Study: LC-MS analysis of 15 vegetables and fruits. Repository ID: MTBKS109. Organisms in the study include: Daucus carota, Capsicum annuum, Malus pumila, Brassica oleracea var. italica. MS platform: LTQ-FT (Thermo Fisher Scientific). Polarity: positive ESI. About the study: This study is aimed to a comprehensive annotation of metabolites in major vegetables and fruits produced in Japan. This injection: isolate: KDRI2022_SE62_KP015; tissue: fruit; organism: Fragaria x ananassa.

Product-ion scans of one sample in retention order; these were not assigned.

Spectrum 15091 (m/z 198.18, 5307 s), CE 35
- mz=96.85, intensity=100.0
- mz=82.91, intensity=81.6
- mz=94.91, intensity=43.9
- mz=80.86, intensity=43.3
- mz=121.01, intensity=41.2
- mz=106.98, intensity=40.2
- mz=68.81, intensity=35.4
- mz=92.92, intensity=34.6
- mz=99.92, intensity=30.9
- mz=113.95, intensity=30.0

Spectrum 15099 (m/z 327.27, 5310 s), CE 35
- mz=310.17, intensity=100.0
- mz=282.41, intensity=11.1
- mz=250.25, intensity=6.4
- mz=228.15, intensity=5.6
- mz=214.07, intensity=4.7
- mz=292.18, intensity=3.9
- mz=297.22, intensity=3.9
- mz=234.08, intensity=3.1
- mz=249.22, intensity=3.0

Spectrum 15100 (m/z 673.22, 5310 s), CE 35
- mz=654.41, intensity=100.0
- mz=623.48, intensity=58.7
- mz=655.26, intensity=52.0
- mz=613.67, intensity=34.1
- mz=656.34, intensity=33.4
- mz=626.68, intensity=33.2
- mz=335.49, intensity=29.2
- mz=636.45, intensity=24.5
- mz=386.97, intensity=21.6
- mz=559.71, intensity=21.5

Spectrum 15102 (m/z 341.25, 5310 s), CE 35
- mz=325.23, intensity=100.0
- mz=307.25, intensity=6.8
- mz=301.13, intensity=3.4

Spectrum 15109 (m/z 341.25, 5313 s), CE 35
- mz=323.25, intensity=100.0
- mz=247.26, intensity=4.8
- mz=305.32, intensity=4.1

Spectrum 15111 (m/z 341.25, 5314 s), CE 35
- mz=325.17, intensity=100.0
- mz=307.25, intensity=8.5

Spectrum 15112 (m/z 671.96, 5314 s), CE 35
- mz=653.50, intensity=100.0
- mz=378.91, intensity=19.2
- mz=655.32, intensity=15.7
- mz=468.39, intensity=14.0
- mz=582.65, intensity=13.6
- mz=471.07, intensity=13.6
- mz=357.46, intensity=12.7
- mz=639.50, intensity=12.5
- mz=656.83, intensity=12.0
- mz=590.63, intensity=11.6

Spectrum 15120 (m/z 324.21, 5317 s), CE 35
- mz=268.26, intensity=100.0
- mz=212.03, intensity=3.7

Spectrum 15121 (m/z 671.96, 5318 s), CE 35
- mz=653.30, intensity=100.0
- mz=654.09, intensity=36.4
- mz=613.04, intensity=32.8
- mz=523.45, intensity=26.5
- mz=228.82, intensity=22.1
- mz=541.04, intensity=20.4
- mz=639.69, intensity=20.1
- mz=483.46, intensity=19.7
- mz=479.17, intensity=18.9
- mz=611.59, intensity=17.6

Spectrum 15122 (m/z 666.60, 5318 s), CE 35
- mz=648.45, intensity=100.0
- mz=649.18, intensity=36.2
- mz=620.46, intensity=35.5
- mz=527.48, intensity=25.9
- mz=446.14, intensity=25.8
- mz=524.22, intensity=23.4
- mz=613.42, intensity=23.4
- mz=625.22, intensity=22.7
- mz=457.36, intensity=22.5
- mz=432.28, intensity=19.7

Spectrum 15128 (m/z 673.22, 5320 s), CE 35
- mz=654.76, intensity=100.0
- mz=655.54, intensity=47.3
- mz=353.33, intensity=28.0
- mz=441.18, intensity=23.8
- mz=557.29, intensity=22.8
- mz=509.45, intensity=18.5
- mz=627.11, intensity=18.2
- mz=444.19, intensity=17.5
- mz=335.20, intensity=16.6
- mz=485.33, intensity=16.0

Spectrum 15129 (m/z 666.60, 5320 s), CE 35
- mz=648.32, intensity=100.0
- mz=617.38, intensity=40.9
- mz=649.15, intensity=28.4
- mz=621.41, intensity=25.8
- mz=244.14, intensity=25.2
- mz=285.09, intensity=24.1
- mz=558.22, intensity=23.8
- mz=498.74, intensity=22.6
- mz=561.93, intensity=22.1
- mz=416.32, intensity=21.7

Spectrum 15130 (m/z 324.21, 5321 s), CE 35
- mz=268.13, intensity=100.0

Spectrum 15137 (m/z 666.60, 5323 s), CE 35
- mz=648.84, intensity=100.0
- mz=620.23, intensity=86.2
- mz=631.57, intensity=69.1
- mz=625.21, intensity=64.6
- mz=630.11, intensity=63.7
- mz=634.69, intensity=49.0
- mz=622.80, intensity=46.3
- mz=431.35, intensity=44.8
- mz=403.30, intensity=40.7
- mz=649.61, intensity=36.9

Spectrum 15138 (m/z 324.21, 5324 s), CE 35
- mz=268.11, intensity=100.0

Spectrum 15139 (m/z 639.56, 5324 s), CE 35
- mz=621.39, intensity=100.0
- mz=406.91, intensity=61.7
- mz=389.27, intensity=54.8
- mz=611.53, intensity=53.5
- mz=387.16, intensity=52.1
- mz=371.38, intensity=41.7
- mz=622.36, intensity=30.0
- mz=579.49, intensity=23.9
- mz=551.37, intensity=20.3
- mz=373.24, intensity=17.9

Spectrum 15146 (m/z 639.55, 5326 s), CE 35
- mz=621.39, intensity=100.0
- mz=389.31, intensity=89.9
- mz=387.55, intensity=30.6
- mz=578.89, intensity=29.2
- mz=386.76, intensity=24.8
- mz=611.59, intensity=18.7
- mz=406.81, intensity=17.5
- mz=369.15, intensity=17.0
- mz=622.36, intensity=16.8
- mz=371.19, intensity=16.4

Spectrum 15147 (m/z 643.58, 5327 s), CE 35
- mz=625.50, intensity=100.0
- mz=626.38, intensity=28.3
- mz=236.82, intensity=27.4
- mz=607.01, intensity=18.8
- mz=375.50, intensity=18.1
- mz=495.41, intensity=16.7
- mz=411.15, intensity=16.1
- mz=569.61, intensity=13.3
- mz=499.40, intensity=12.7
- mz=335.56, intensity=12.1

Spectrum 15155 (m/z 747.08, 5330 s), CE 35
- mz=661.15, intensity=100.0
- mz=713.79, intensity=97.2
- mz=557.59, intensity=84.6
- mz=645.58, intensity=83.1
- mz=715.42, intensity=73.0
- mz=723.54, intensity=72.0
- mz=728.39, intensity=70.4
- mz=467.25, intensity=65.8
- mz=388.27, intensity=58.9
- mz=627.26, intensity=58.1

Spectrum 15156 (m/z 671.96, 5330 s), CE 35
- mz=653.36, intensity=100.0
- mz=509.36, intensity=35.6
- mz=610.94, intensity=28.6
- mz=584.95, intensity=24.3
- mz=403.25, intensity=21.9
- mz=571.17, intensity=20.9
- mz=569.74, intensity=20.0
- mz=629.38, intensity=16.3
- mz=654.18, intensity=16.0
- mz=541.46, intensity=14.4

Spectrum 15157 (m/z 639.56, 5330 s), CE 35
- mz=621.36, intensity=100.0
- mz=389.26, intensity=85.0
- mz=611.45, intensity=44.0
- mz=579.58, intensity=41.1
- mz=407.13, intensity=32.4
- mz=406.44, intensity=28.0
- mz=370.85, intensity=27.8
- mz=371.45, intensity=24.1
- mz=509.39, intensity=22.7
- mz=369.38, intensity=22.5

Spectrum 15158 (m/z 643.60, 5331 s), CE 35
- mz=625.44, intensity=100.0
- mz=643.76, intensity=52.7
- mz=367.30, intensity=51.7
- mz=335.50, intensity=38.8
- mz=349.64, intensity=34.5
- mz=409.04, intensity=29.7
- mz=469.20, intensity=28.5
- mz=557.30, intensity=26.6
- mz=615.18, intensity=25.1
- mz=372.13, intensity=23.7

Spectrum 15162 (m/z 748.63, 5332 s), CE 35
- mz=634.76, intensity=100.0
- mz=730.94, intensity=81.4
- mz=681.22, intensity=80.1
- mz=712.96, intensity=61.7
- mz=702.45, intensity=44.0
- mz=729.90, intensity=41.0
- mz=359.22, intensity=35.5
- mz=575.06, intensity=31.3
- mz=656.08, intensity=28.9
- mz=660.40, intensity=27.1

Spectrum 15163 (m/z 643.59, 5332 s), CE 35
- mz=625.38, intensity=100.0
- mz=597.28, intensity=75.2
- mz=633.64, intensity=74.0
- mz=243.22, intensity=69.6
- mz=643.69, intensity=58.9
- mz=585.52, intensity=56.6
- mz=468.13, intensity=53.1
- mz=453.50, intensity=46.5
- mz=222.96, intensity=46.4
- mz=511.69, intensity=46.0

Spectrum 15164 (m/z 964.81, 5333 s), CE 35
- mz=801.18, intensity=100.0
- mz=592.37, intensity=99.8
- mz=746.49, intensity=88.9
- mz=750.60, intensity=85.6
- mz=634.40, intensity=84.6
- mz=765.55, intensity=77.9
- mz=617.97, intensity=77.0
- mz=920.29, intensity=69.0
- mz=860.37, intensity=63.0
- mz=885.71, intensity=61.4

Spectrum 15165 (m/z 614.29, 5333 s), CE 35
- mz=596.59, intensity=100.0
- mz=595.64, intensity=98.4
- mz=572.42, intensity=66.4
- mz=568.18, intensity=53.7
- mz=447.35, intensity=40.1
- mz=579.00, intensity=34.3
- mz=578.17, intensity=28.1
- mz=265.38, intensity=23.6
- mz=433.01, intensity=20.5
- mz=451.22, intensity=18.8

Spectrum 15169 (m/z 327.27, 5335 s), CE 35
- mz=310.21, intensity=100.0
- mz=282.23, intensity=8.3
- mz=250.17, intensity=7.7
- mz=297.18, intensity=5.6
- mz=292.33, intensity=4.9
- mz=129.04, intensity=4.1
- mz=228.17, intensity=3.7
- mz=214.10, intensity=3.4
- mz=309.16, intensity=3.3
- mz=311.07, intensity=3.2

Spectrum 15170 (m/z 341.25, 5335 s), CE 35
- mz=325.20, intensity=100.0
- mz=307.18, intensity=6.1

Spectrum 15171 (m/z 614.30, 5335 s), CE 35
- mz=596.58, intensity=100.0
- mz=572.25, intensity=84.1
- mz=597.53, intensity=41.1
- mz=582.67, intensity=35.5
- mz=568.09, intensity=27.5
- mz=555.36, intensity=25.0
- mz=570.13, intensity=21.8
- mz=296.33, intensity=19.4
- mz=569.26, intensity=18.7
- mz=481.46, intensity=17.8

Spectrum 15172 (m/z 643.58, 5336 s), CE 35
- mz=625.29, intensity=100.0
- mz=337.18, intensity=24.0
- mz=616.45, intensity=23.9
- mz=583.14, intensity=23.4
- mz=599.72, intensity=23.0
- mz=495.27, intensity=20.1
- mz=509.60, intensity=19.6
- mz=585.62, intensity=15.9
- mz=487.38, intensity=11.9
- mz=270.97, intensity=11.5

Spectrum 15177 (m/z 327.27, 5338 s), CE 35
- mz=310.24, intensity=100.0
- mz=309.54, intensity=12.3
- mz=297.27, intensity=10.4
- mz=250.24, intensity=7.1
- mz=282.39, intensity=6.6
- mz=214.16, intensity=5.4
- mz=281.78, intensity=5.1
- mz=228.19, intensity=4.8
- mz=128.94, intensity=3.5

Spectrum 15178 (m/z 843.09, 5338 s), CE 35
- mz=824.30, intensity=100.0
- mz=295.14, intensity=55.8
- mz=597.87, intensity=49.3
- mz=609.41, intensity=40.0
- mz=825.27, intensity=32.2
- mz=782.48, intensity=29.3
- mz=509.67, intensity=28.2
- mz=345.52, intensity=24.8
- mz=404.86, intensity=23.4
- mz=790.88, intensity=23.0

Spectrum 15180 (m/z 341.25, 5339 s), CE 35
- mz=325.22, intensity=100.0
- mz=307.41, intensity=5.2
- mz=247.28, intensity=4.7
- mz=301.48, intensity=3.9

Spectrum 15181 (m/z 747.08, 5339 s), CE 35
- mz=728.28, intensity=100.0
- mz=729.46, intensity=48.3
- mz=419.39, intensity=36.6
- mz=474.94, intensity=33.7
- mz=700.50, intensity=32.0
- mz=429.11, intensity=31.0
- mz=285.01, intensity=26.1
- mz=629.58, intensity=23.7
- mz=528.75, intensity=22.9
- mz=477.41, intensity=21.8

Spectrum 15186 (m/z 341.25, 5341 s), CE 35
- mz=323.25, intensity=100.0
- mz=305.29, intensity=4.1

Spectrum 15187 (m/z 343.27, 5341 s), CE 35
- mz=325.29, intensity=100.0
- mz=307.23, intensity=4.9
- mz=301.14, intensity=3.1

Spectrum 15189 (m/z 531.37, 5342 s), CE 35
- mz=513.19, intensity=100.0
- mz=457.47, intensity=56.0
- mz=443.37, intensity=34.7
- mz=496.43, intensity=27.4
- mz=485.25, intensity=27.3
- mz=514.62, intensity=26.8
- mz=379.70, intensity=26.6
- mz=327.28, intensity=25.0
- mz=382.96, intensity=23.6
- mz=198.99, intensity=23.5

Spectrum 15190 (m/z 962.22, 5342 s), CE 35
- mz=929.66, intensity=100.0
- mz=943.98, intensity=57.4
- mz=799.69, intensity=48.0
- mz=773.45, intensity=41.8
- mz=389.37, intensity=36.2
- mz=651.52, intensity=30.9
- mz=495.45, intensity=30.8
- mz=395.89, intensity=28.8
- mz=711.56, intensity=26.5
- mz=828.88, intensity=25.5

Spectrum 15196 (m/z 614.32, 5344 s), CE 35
- mz=596.40, intensity=100.0
- mz=567.54, intensity=77.7
- mz=597.29, intensity=68.7
- mz=582.82, intensity=50.6
- mz=572.24, intensity=46.8
- mz=521.44, intensity=42.9
- mz=546.04, intensity=37.4
- mz=581.56, intensity=37.1
- mz=573.51, intensity=34.1
- mz=554.22, intensity=33.5

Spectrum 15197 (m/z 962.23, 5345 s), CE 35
- mz=659.33, intensity=100.0
- mz=517.47, intensity=82.0
- mz=606.15, intensity=74.3
- mz=845.89, intensity=54.5
- mz=443.52, intensity=54.5
- mz=539.31, intensity=52.8
- mz=527.56, intensity=52.4
- mz=848.65, intensity=49.3
- mz=551.32, intensity=48.9
- mz=643.04, intensity=48.6

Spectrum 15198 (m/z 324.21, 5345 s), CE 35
- mz=268.14, intensity=100.0

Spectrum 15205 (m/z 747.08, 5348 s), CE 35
- mz=729.39, intensity=100.0
- mz=728.38, intensity=99.4
- mz=685.67, intensity=62.7
- mz=703.64, intensity=42.5
- mz=702.12, intensity=42.1
- mz=710.72, intensity=29.9
- mz=455.52, intensity=28.9
- mz=505.48, intensity=28.2
- mz=671.55, intensity=28.2
- mz=629.67, intensity=26.0

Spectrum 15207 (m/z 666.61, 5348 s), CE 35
- mz=648.41, intensity=100.0
- mz=649.47, intensity=68.8
- mz=630.62, intensity=54.3
- mz=426.32, intensity=53.1
- mz=408.23, intensity=16.4
- mz=631.46, intensity=13.8
- mz=430.11, intensity=13.5
- mz=561.72, intensity=12.8
- mz=435.34, intensity=11.9
- mz=491.72, intensity=10.9

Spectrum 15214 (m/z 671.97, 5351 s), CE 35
- mz=653.24, intensity=100.0
- mz=624.39, intensity=29.6
- mz=395.27, intensity=25.1
- mz=654.33, intensity=25.0
- mz=625.71, intensity=24.7
- mz=635.76, intensity=19.4
- mz=567.73, intensity=18.9
- mz=639.15, intensity=18.2
- mz=662.32, intensity=16.8
- mz=543.40, intensity=16.7

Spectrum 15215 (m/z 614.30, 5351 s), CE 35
- mz=572.45, intensity=100.0
- mz=596.59, intensity=64.4
- mz=595.72, intensity=50.6
- mz=573.28, intensity=43.8
- mz=555.29, intensity=40.6
- mz=509.53, intensity=36.2
- mz=452.32, intensity=32.6
- mz=582.14, intensity=28.7
- mz=515.02, intensity=23.1
- mz=415.53, intensity=23.0

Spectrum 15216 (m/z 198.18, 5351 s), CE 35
- mz=82.92, intensity=100.0
- mz=96.97, intensity=99.1
- mz=94.98, intensity=55.9
- mz=106.88, intensity=55.7
- mz=80.90, intensity=52.4
- mz=120.92, intensity=51.1
- mz=68.91, intensity=39.0
- mz=92.93, intensity=34.4
- mz=114.01, intensity=31.4
- mz=180.05, intensity=31.1

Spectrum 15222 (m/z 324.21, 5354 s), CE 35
- mz=268.14, intensity=100.0
- mz=212.00, intensity=3.5

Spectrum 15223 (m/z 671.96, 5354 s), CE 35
- mz=654.07, intensity=100.0
- mz=653.38, intensity=97.3
- mz=610.84, intensity=44.6
- mz=480.39, intensity=36.1
- mz=654.78, intensity=35.0
- mz=405.44, intensity=34.1
- mz=597.27, intensity=32.7
- mz=419.39, intensity=30.5
- mz=401.23, intensity=27.9
- mz=615.50, intensity=27.0

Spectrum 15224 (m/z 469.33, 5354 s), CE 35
- mz=451.18, intensity=100.0
- mz=201.19, intensity=19.1
- mz=142.73, intensity=10.0
- mz=267.19, intensity=9.8
- mz=199.12, intensity=9.4
- mz=380.93, intensity=9.2
- mz=187.46, intensity=8.8
- mz=411.15, intensity=8.7
- mz=379.16, intensity=8.7
- mz=452.26, intensity=8.7

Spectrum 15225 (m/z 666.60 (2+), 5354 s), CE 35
- mz=648.45, intensity=100.0
- mz=649.09, intensity=65.3
- mz=592.37, intensity=39.5
- mz=584.48, intensity=34.6
- mz=649.72, intensity=33.0
- mz=620.96, intensity=27.7
- mz=420.75, intensity=27.5
- mz=279.98, intensity=24.8
- mz=265.14, intensity=24.0
- mz=536.48, intensity=23.8

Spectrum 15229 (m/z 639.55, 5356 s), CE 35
- mz=621.39, intensity=100.0
- mz=389.39, intensity=51.8
- mz=406.95, intensity=48.9
- mz=371.12, intensity=34.7
- mz=611.43, intensity=31.9
- mz=369.23, intensity=30.0
- mz=551.51, intensity=16.9
- mz=283.36, intensity=13.0
- mz=249.79, intensity=12.7
- mz=553.55, intensity=10.6

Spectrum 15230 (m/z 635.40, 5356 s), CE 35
- mz=453.26, intensity=100.0
- mz=435.37, intensity=66.8
- mz=409.26, intensity=18.4
- mz=407.38, intensity=15.9
- mz=617.29, intensity=15.8
- mz=427.26, intensity=10.7
- mz=470.85, intensity=8.1
- mz=503.27, intensity=5.6
- mz=189.02, intensity=5.5
- mz=387.42, intensity=5.5

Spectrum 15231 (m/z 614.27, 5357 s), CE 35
- mz=596.42, intensity=100.0
- mz=595.47, intensity=86.2
- mz=572.28, intensity=49.2
- mz=384.60, intensity=40.6
- mz=568.44, intensity=39.8
- mz=375.31, intensity=23.8
- mz=475.33, intensity=22.5
- mz=565.18, intensity=21.0
- mz=265.17, intensity=20.9
- mz=526.81, intensity=20.6

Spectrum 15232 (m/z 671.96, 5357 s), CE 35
- mz=653.10, intensity=100.0
- mz=625.61, intensity=64.1
- mz=412.98, intensity=62.0
- mz=523.40, intensity=46.9
- mz=626.54, intensity=41.3
- mz=643.36, intensity=33.9
- mz=393.26, intensity=33.3
- mz=239.08, intensity=26.5
- mz=654.77, intensity=26.2
- mz=633.30, intensity=25.5

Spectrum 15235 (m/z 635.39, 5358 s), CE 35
- mz=435.30, intensity=100.0
- mz=453.29, intensity=57.3
- mz=409.34, intensity=32.1
- mz=407.36, intensity=25.4
- mz=617.00, intensity=23.0
- mz=425.34, intensity=18.4
- mz=617.64, intensity=13.7
- mz=427.38, intensity=11.4
- mz=203.35, intensity=10.1
- mz=599.26, intensity=9.6

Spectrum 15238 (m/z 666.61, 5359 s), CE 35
- mz=648.69, intensity=100.0
- mz=647.89, intensity=81.7
- mz=649.35, intensity=69.0
- mz=570.03, intensity=64.2
- mz=630.61, intensity=63.1
- mz=576.91, intensity=60.4
- mz=449.59, intensity=35.5
- mz=340.07, intensity=32.6
- mz=217.21, intensity=25.5
- mz=620.08, intensity=25.0

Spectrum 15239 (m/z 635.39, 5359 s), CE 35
- mz=436.33, intensity=100.0
- mz=454.10, intensity=56.1
- mz=618.43, intensity=45.3
- mz=435.28, intensity=34.5
- mz=617.60, intensity=31.4
- mz=407.95, intensity=29.4
- mz=600.77, intensity=22.2
- mz=453.43, intensity=21.2
- mz=390.41, intensity=21.2
- mz=385.02, intensity=16.2

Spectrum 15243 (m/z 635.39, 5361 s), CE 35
- mz=435.36, intensity=100.0
- mz=453.22, intensity=88.7
- mz=407.21, intensity=41.6
- mz=409.29, intensity=23.5
- mz=389.31, intensity=15.4
- mz=617.29, intensity=13.5
- mz=425.15, intensity=12.7
- mz=443.29, intensity=12.0
- mz=205.13, intensity=8.1
- mz=471.15, intensity=7.6

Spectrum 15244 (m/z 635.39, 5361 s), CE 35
- mz=454.38, intensity=100.0
- mz=436.35, intensity=70.8
- mz=453.51, intensity=62.3
- mz=407.94, intensity=49.7
- mz=435.25, intensity=43.8
- mz=426.03, intensity=28.8
- mz=410.49, intensity=22.9
- mz=408.80, intensity=22.3
- mz=601.19, intensity=14.9
- mz=428.57, intensity=13.1

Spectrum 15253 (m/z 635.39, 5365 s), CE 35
- mz=435.32, intensity=100.0
- mz=453.19, intensity=99.1
- mz=409.36, intensity=34.4
- mz=407.44, intensity=24.5
- mz=617.40, intensity=11.8
- mz=425.22, intensity=9.8
- mz=389.41, intensity=9.7
- mz=471.32, intensity=9.2
- mz=616.78, intensity=8.1
- mz=427.31, intensity=7.2

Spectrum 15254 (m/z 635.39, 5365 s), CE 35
- mz=436.43, intensity=100.0
- mz=454.40, intensity=55.9
- mz=435.47, intensity=34.6
- mz=410.42, intensity=31.0
- mz=453.59, intensity=28.6
- mz=617.89, intensity=23.5
- mz=407.48, intensity=18.6
- mz=428.53, intensity=15.6
- mz=409.23, intensity=15.0
- mz=408.23, intensity=13.8

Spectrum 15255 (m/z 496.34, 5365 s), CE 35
- mz=478.35, intensity=100.0
- mz=184.07, intensity=46.1

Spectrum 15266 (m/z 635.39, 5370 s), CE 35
- mz=453.19, intensity=100.0
- mz=435.34, intensity=90.0
- mz=407.32, intensity=37.1
- mz=409.26, intensity=27.3
- mz=425.35, intensity=13.5
- mz=389.41, intensity=12.4
- mz=471.21, intensity=11.6
- mz=617.11, intensity=9.2
- mz=427.36, intensity=6.1
- mz=201.21, intensity=4.3

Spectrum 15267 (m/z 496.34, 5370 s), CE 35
- mz=478.37, intensity=100.0
- mz=183.98, intensity=38.6

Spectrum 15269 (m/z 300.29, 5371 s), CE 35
- mz=282.23, intensity=100.0

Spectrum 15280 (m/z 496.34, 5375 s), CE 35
- mz=478.39, intensity=100.0
- mz=183.95, intensity=31.1

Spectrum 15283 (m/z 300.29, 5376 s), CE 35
- mz=282.24, intensity=100.0

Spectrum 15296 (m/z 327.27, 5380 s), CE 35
- mz=310.18, intensity=100.0
- mz=282.24, intensity=8.4
- mz=250.29, intensity=6.6
- mz=214.15, intensity=4.9
- mz=292.29, intensity=4.5
- mz=228.19, intensity=3.8

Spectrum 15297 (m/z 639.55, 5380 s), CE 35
- mz=621.45, intensity=100.0
- mz=389.21, intensity=81.0
- mz=371.46, intensity=43.9
- mz=406.51, intensity=29.8
- mz=407.17, intensity=26.4
- mz=387.22, intensity=25.0
- mz=611.57, intensity=21.9
- mz=551.21, intensity=17.7
- mz=493.19, intensity=15.4
- mz=585.51, intensity=13.0

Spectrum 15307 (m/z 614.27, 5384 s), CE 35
- mz=572.20, intensity=100.0
- mz=579.05, intensity=62.1
- mz=596.54, intensity=36.6
- mz=555.80, intensity=32.7
- mz=295.33, intensity=30.4
- mz=547.24, intensity=30.0
- mz=597.40, intensity=29.3
- mz=539.27, intensity=26.6
- mz=439.41, intensity=23.5
- mz=357.15, intensity=23.2

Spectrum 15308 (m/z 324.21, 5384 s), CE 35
- mz=268.16, intensity=100.0

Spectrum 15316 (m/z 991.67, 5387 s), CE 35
- mz=496.24, intensity=100.0
- mz=478.30, intensity=41.8
- mz=599.40, intensity=10.6
- mz=510.36, intensity=9.2
- mz=947.74, intensity=7.0
- mz=973.50, intensity=5.4
- mz=718.81, intensity=5.0
- mz=785.48, intensity=4.8
- mz=727.27, intensity=4.6
- mz=954.94, intensity=4.5

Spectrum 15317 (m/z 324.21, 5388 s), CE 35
- mz=268.23, intensity=100.0

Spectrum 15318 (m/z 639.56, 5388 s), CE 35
- mz=621.46, intensity=100.0
- mz=389.26, intensity=46.5
- mz=406.97, intensity=31.3
- mz=369.29, intensity=20.1
- mz=409.19, intensity=14.6
- mz=611.58, intensity=11.9
- mz=579.44, intensity=11.5
- mz=387.20, intensity=10.7
- mz=371.27, intensity=8.2
- mz=499.23, intensity=7.9

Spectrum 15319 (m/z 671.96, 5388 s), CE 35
- mz=653.40, intensity=100.0
- mz=635.37, intensity=34.8
- mz=581.27, intensity=30.2
- mz=654.29, intensity=27.7
- mz=350.71, intensity=17.8
- mz=611.36, intensity=17.0
- mz=326.89, intensity=16.3
- mz=337.06, intensity=15.2
- mz=565.50, intensity=13.9
- mz=548.44, intensity=13.0

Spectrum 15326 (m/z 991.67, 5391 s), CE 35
- mz=496.31, intensity=100.0
- mz=478.36, intensity=35.7
- mz=599.31, intensity=7.4
- mz=510.62, intensity=4.1
- mz=932.86, intensity=3.4

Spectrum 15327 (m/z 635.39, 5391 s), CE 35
- mz=453.35, intensity=100.0
- mz=617.19, intensity=97.9
- mz=435.37, intensity=96.7
- mz=407.26, intensity=46.5
- mz=602.72, intensity=45.2
- mz=618.03, intensity=34.7
- mz=389.11, intensity=30.6
- mz=577.40, intensity=25.9
- mz=575.38, intensity=24.8
- mz=545.37, intensity=24.2

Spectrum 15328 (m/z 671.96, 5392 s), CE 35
- mz=653.28, intensity=100.0
- mz=625.80, intensity=77.0
- mz=611.37, intensity=51.3
- mz=337.09, intensity=41.4
- mz=604.78, intensity=37.7
- mz=335.01, intensity=36.5
- mz=359.15, intensity=33.4
- mz=597.62, intensity=32.8
- mz=608.94, intensity=32.5
- mz=654.16, intensity=32.1

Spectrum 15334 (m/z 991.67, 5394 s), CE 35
- mz=496.31, intensity=100.0
- mz=478.44, intensity=34.9
- mz=599.32, intensity=8.0
- mz=510.48, intensity=6.8

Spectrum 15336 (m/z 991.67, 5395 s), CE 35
- mz=496.37, intensity=100.0
- mz=478.35, intensity=34.4
- mz=497.43, intensity=33.8
- mz=479.53, intensity=15.4
- mz=510.41, intensity=8.4
- mz=599.40, intensity=7.5
- mz=600.25, intensity=6.0

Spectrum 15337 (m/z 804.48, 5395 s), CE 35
- mz=787.40, intensity=100.0
- mz=786.80, intensity=23.3
- mz=683.24, intensity=21.5
- mz=373.22, intensity=12.6
- mz=699.23, intensity=11.5
- mz=785.79, intensity=10.8
- mz=595.29, intensity=10.0
- mz=769.09, intensity=8.4
- mz=551.28, intensity=7.9
- mz=507.26, intensity=7.3

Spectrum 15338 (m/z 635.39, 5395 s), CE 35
- mz=618.28, intensity=100.0
- mz=436.25, intensity=97.8
- mz=598.08, intensity=83.6
- mz=540.07, intensity=76.4
- mz=619.38, intensity=67.5
- mz=635.22, intensity=59.0
- mz=430.18, intensity=48.1
- mz=579.95, intensity=40.6
- mz=617.29, intensity=37.1
- mz=492.39, intensity=35.4

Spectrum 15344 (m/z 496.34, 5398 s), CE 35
- mz=478.40, intensity=100.0
- mz=183.98, intensity=35.5

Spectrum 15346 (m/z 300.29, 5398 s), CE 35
- mz=282.27, intensity=100.0

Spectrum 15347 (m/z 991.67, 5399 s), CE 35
- mz=496.36, intensity=100.0
- mz=478.32, intensity=41.5
- mz=497.42, intensity=31.8
- mz=479.46, intensity=17.4
- mz=599.37, intensity=12.7
- mz=510.40, intensity=3.7

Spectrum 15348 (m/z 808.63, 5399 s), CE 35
- mz=496.48, intensity=100.0
- mz=419.36, intensity=13.0
- mz=313.32, intensity=5.4
- mz=790.77, intensity=4.1
- mz=478.59, intensity=3.7

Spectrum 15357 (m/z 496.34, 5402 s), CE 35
- mz=478.40, intensity=100.0
- mz=184.02, intensity=37.7

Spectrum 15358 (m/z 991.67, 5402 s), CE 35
- mz=496.35, intensity=100.0
- mz=478.41, intensity=40.3
- mz=497.46, intensity=33.6
- mz=479.46, intensity=13.5
- mz=510.50, intensity=9.6
- mz=599.23, intensity=8.3

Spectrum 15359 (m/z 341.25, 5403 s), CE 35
- mz=323.25, intensity=100.0
- mz=247.30, intensity=3.6

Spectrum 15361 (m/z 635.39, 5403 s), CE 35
- mz=618.46, intensity=100.0
- mz=617.68, intensity=91.3
- mz=305.15, intensity=34.3
- mz=453.41, intensity=28.6
- mz=478.52, intensity=28.1
- mz=358.20, intensity=26.8
- mz=550.95, intensity=26.7
- mz=403.52, intensity=26.2
- mz=436.26, intensity=26.0
- mz=547.43, intensity=26.0

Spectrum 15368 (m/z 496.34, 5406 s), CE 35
- mz=478.39, intensity=100.0
- mz=184.08, intensity=35.8

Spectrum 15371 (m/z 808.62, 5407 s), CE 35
- mz=496.40, intensity=100.0
- mz=419.34, intensity=9.3
- mz=790.51, intensity=6.5
- mz=313.22, intensity=5.0

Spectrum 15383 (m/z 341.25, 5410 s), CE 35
- mz=323.21, intensity=100.0
- mz=305.25, intensity=5.3
- mz=247.15, intensity=4.6
- mz=172.97, intensity=4.0
- mz=169.04, intensity=3.3
- mz=187.15, intensity=3.2
- mz=120.94, intensity=3.1

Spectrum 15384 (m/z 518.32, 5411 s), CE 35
- mz=459.35, intensity=100.0
- mz=271.12, intensity=11.4
- mz=500.59, intensity=3.8

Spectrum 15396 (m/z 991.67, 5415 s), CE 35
- mz=496.41, intensity=100.0
- mz=478.46, intensity=32.0
- mz=599.50, intensity=9.2
- mz=510.29, intensity=4.5

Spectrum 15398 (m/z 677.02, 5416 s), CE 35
- mz=658.57, intensity=100.0
- mz=631.31, intensity=65.2
- mz=659.57, intensity=61.0
- mz=616.66, intensity=50.5
- mz=609.27, intensity=46.2
- mz=505.53, intensity=43.7
- mz=615.55, intensity=43.6
- mz=367.35, intensity=37.3
- mz=471.17, intensity=34.4
- mz=362.06, intensity=33.0

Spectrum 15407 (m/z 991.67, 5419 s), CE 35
- mz=496.39, intensity=100.0
- mz=478.41, intensity=26.6
- mz=599.42, intensity=7.6
- mz=510.45, intensity=3.9
- mz=973.66, intensity=3.0

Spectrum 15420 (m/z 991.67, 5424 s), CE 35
- mz=496.43, intensity=100.0
- mz=478.52, intensity=42.3
- mz=599.48, intensity=9.7
- mz=510.33, intensity=8.4

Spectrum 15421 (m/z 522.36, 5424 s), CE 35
- mz=183.98, intensity=100.0
- mz=504.43, intensity=71.9

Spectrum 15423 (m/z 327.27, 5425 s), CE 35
- mz=310.16, intensity=100.0
- mz=282.21, intensity=9.4
- mz=250.22, intensity=8.7
- mz=228.18, intensity=6.4
- mz=214.15, intensity=5.9
- mz=292.21, intensity=4.2
- mz=144.05, intensity=3.2
- mz=142.98, intensity=3.1
